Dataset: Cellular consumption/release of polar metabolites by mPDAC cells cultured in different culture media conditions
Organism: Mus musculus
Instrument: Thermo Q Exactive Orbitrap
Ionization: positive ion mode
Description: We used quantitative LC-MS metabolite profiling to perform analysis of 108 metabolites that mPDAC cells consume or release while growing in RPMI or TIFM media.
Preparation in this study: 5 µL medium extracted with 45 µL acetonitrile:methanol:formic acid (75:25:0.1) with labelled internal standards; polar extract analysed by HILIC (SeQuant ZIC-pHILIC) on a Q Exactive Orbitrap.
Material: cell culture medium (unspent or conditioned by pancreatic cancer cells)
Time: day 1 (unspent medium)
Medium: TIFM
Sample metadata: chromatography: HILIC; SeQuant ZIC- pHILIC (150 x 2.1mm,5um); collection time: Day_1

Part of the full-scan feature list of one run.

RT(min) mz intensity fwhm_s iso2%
5.14 81.562 7.8e4 18 -
5.14 80.151 7.4e4 12 -
5.14 71.510 7.2e4 10 -
5.14 90.458 7.1e4 18 -
5.14 106.000 6.6e4 35 -
5.16 118.082 8.8e5 13 -
5.16 228.145 2.2e5 23 -
5.16 246.115 2.2e5 14 -
5.16 159.554 1.8e5 10 -
5.16 218.139 1.7e5 20 -
5.16 335.038 1.6e5 7 -
5.16 158.031 1.6e5 14 -
5.16 424.008 1.3e5 13 -
5.16 294.445 1.3e5 15 -
5.16 662.519 1.3e5 17 -
5.16 384.582 1.2e5 13 -
5.16 454.421 1.2e5 19 -
5.16 161.097 1.1e5 17 -
5.16 212.150 1.1e5 8 -
5.16 74.228 9.9e4 12 -
5.16 128.710 9.8e4 19 -
5.16 97.534 8.5e4 25 -
5.16 213.160 8.5e4 11 -
5.16 117.451 8.0e4 14 -
5.16 158.611 7.8e4 17 -
5.16 72.399 7.8e4 11 -
5.16 79.115 7.3e4 27 -
5.18 202.108 5.8e5 21 -
5.18 228.173 4.8e5 17 -
5.18 222.123 2.3e5 11 -
5.18 117.079 2.3e5 16 -
5.18 452.405 2.2e5 17 -
5.18 324.092 1.9e5 21 -
5.18 355.217 1.7e5 20 -
5.18 468.391 1.3e5 18 -
5.18 662.499 1.2e5 18 -
5.18 84.064 1.1e5 72 -
5.18 232.648 1.1e5 19 -
5.18 135.115 1.0e5 19 -
5.18 252.126 9.8e4 8 -
